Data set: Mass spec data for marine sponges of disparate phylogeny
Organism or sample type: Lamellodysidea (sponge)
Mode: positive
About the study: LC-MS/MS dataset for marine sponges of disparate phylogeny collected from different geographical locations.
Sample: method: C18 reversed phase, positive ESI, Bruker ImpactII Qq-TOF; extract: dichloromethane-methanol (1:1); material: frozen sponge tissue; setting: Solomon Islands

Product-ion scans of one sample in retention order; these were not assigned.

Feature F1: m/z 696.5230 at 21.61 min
95.086: 4, 140.037: 69, 151.148: 5, 304.158: 8,
318.173: 5, 332.188: 100, 333.192: 17, 334.187: 4

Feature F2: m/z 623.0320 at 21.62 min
125.992: 9, 173.095: 9, 289.943: 11, 331.953: 18,
351.960: 13, 393.971: 27, 413.976: 17, 415.972: 17,
455.987: 22, 475.994: 24, 477.990: 34, 540.006: 73,
558.017: 27, 623.032: 100

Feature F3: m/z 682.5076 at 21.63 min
95.086: 4, 140.037: 100, 142.034: 4, 304.157: 32,
305.161: 5, 318.173: 70, 319.176: 12, 320.188: 16

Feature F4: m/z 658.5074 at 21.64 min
140.037: 100, 276.126: 7, 292.157: 13, 306.173: 7,
320.188: 64, 321.192: 10

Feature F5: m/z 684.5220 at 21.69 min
140.037: 100, 142.034: 5, 304.157: 12, 318.173: 28,
319.176: 6, 320.188: 51, 321.192: 8

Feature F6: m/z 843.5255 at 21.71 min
184.073: 100, 185.076: 5, 313.275: 6, 379.282: 9,
615.496: 6, 617.512: 30, 618.515: 12, 839.492: 5,
841.506: 16, 843.524: 48

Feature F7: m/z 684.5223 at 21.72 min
140.037: 100, 141.040: 4, 304.157: 9, 318.173: 21,
320.188: 56, 321.192: 9

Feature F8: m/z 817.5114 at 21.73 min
184.073: 100, 185.077: 6, 313.274: 17, 353.266: 19,
539.289: 11, 591.497: 39, 592.499: 14, 817.510: 57

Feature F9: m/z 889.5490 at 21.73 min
184.073: 37, 533.219: 35, 534.222: 13, 561.214: 10,
591.260: 42, 592.262: 17, 593.240: 100, 594.243: 33,
609.271: 24, 610.246: 11, 611.250: 38, 612.253: 16,
887.568: 36, 889.548: 68

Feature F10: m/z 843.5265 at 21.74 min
184.073: 100, 185.076: 6, 379.281: 4, 615.496: 4,
617.511: 17, 618.514: 6, 841.509: 8, 843.526: 24

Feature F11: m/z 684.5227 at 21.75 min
140.037: 100, 304.157: 8, 318.173: 18, 320.188: 70,
321.192: 11

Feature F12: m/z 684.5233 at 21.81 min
140.037: 100, 142.033: 4, 304.157: 5, 318.173: 11,
320.188: 60, 321.192: 10

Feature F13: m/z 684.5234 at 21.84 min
140.037: 100, 142.034: 4, 304.158: 5, 318.173: 12,
320.189: 76, 321.192: 11

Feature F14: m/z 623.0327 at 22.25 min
269.937: 8, 289.943: 11, 331.953: 17, 351.960: 11,
393.970: 26, 413.976: 15, 415.973: 17, 455.988: 21,
475.992: 28, 477.989: 33, 540.006: 68, 541.010: 9,
558.016: 29, 623.033: 100

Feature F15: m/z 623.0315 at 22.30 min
269.936: 12, 289.943: 11, 331.954: 18, 351.960: 12,
393.971: 31, 413.978: 18, 415.972: 16, 455.988: 27,
475.994: 30, 477.991: 34, 540.007: 83, 541.011: 11,
558.017: 32, 623.034: 100

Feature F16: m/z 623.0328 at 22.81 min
269.936: 8, 289.944: 9, 331.953: 17, 351.959: 13,
393.970: 31, 413.977: 16, 415.973: 17, 455.988: 24,
475.994: 23, 477.988: 36, 540.006: 77, 541.009: 8,
558.017: 30, 623.032: 100

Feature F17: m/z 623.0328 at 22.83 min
269.935: 8, 289.944: 9, 331.954: 15, 351.959: 12,
353.957: 9, 393.970: 27, 413.976: 18, 415.972: 14,
455.988: 20, 475.994: 27, 477.990: 35, 540.006: 73,
558.018: 27, 623.032: 100

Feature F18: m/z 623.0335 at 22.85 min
269.936: 9, 289.943: 8, 331.955: 16, 351.959: 11,
393.970: 28, 413.977: 17, 415.972: 19, 455.987: 22,
475.993: 24, 477.989: 39, 540.006: 78, 541.011: 10,
558.018: 35, 623.031: 100

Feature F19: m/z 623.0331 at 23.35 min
289.942: 11, 331.953: 16, 333.947: 7, 351.961: 11,
393.970: 26, 413.977: 23, 415.972: 15, 455.988: 21,
475.994: 25, 477.989: 33, 540.006: 79, 541.009: 9,
558.017: 30, 623.032: 100

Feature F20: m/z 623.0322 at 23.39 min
289.943: 11, 331.954: 13, 351.959: 14, 393.970: 28,
413.976: 17, 415.972: 14, 455.987: 25, 457.983: 9,
475.993: 30, 477.989: 34, 540.006: 74, 541.008: 9,
558.016: 28, 623.032: 100

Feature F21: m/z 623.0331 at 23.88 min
125.991: 11, 289.942: 13, 331.954: 18, 351.960: 13,
393.970: 33, 413.976: 22, 415.973: 18, 455.987: 25,
475.994: 28, 477.989: 42, 540.007: 85, 541.007: 10,
558.016: 31, 623.033: 100

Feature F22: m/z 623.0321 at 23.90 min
125.991: 7, 289.942: 10, 331.953: 16, 351.959: 11,
393.970: 30, 413.977: 17, 415.973: 13, 455.988: 19,
475.993: 25, 477.989: 34, 540.006: 70, 541.010: 8,
558.017: 26, 623.032: 100

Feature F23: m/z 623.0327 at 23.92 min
125.992: 9, 289.943: 10, 331.954: 19, 351.961: 13,
393.971: 31, 413.977: 20, 415.972: 17, 455.987: 23,
475.995: 25, 477.989: 36, 540.006: 90, 541.009: 10,
558.017: 33, 623.032: 100

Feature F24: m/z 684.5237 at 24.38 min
140.037: 100, 306.173: 4, 318.173: 4, 320.189: 89,
321.192: 12

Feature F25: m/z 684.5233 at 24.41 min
140.037: 100, 142.033: 5, 306.172: 5, 320.189: 87,
321.193: 13

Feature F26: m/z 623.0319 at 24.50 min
269.936: 10, 289.942: 13, 331.953: 17, 351.960: 14,
393.970: 32, 413.977: 18, 415.971: 18, 455.987: 26,
475.993: 30, 477.989: 38, 540.006: 79, 541.008: 10,
558.016: 32, 623.032: 100

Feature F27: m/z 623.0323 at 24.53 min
125.991: 10, 289.943: 13, 331.953: 22, 351.959: 16,
393.970: 34, 413.977: 24, 415.973: 21, 455.987: 25,
475.993: 30, 477.989: 43, 540.005: 95, 541.008: 13,
558.017: 33, 623.032: 100

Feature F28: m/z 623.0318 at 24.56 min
289.943: 10, 331.953: 14, 351.960: 11, 393.971: 27,
395.966: 7, 413.977: 19, 415.971: 17, 455.987: 21,
475.993: 26, 477.989: 33, 540.006: 79, 541.009: 11,
558.016: 31, 623.032: 100

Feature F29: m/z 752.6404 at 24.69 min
168.078: 28, 184.073: 100, 236.149: 4, 514.412: 6,
752.641: 14

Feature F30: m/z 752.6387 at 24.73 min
168.078: 28, 184.073: 100, 236.149: 6, 514.411: 9,
752.641: 18

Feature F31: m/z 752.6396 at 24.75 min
168.078: 24, 184.073: 100, 236.148: 5, 514.410: 8,
752.639: 17

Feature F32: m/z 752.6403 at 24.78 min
168.078: 22, 184.073: 100, 185.076: 4, 236.149: 5,
474.379: 4, 514.409: 9, 752.640: 17

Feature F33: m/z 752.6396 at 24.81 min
168.078: 21, 184.073: 100, 236.149: 6, 474.379: 5,
514.411: 9, 752.642: 21

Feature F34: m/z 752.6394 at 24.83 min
168.078: 25, 184.073: 100, 236.149: 6, 474.379: 5,
514.410: 10, 752.640: 21
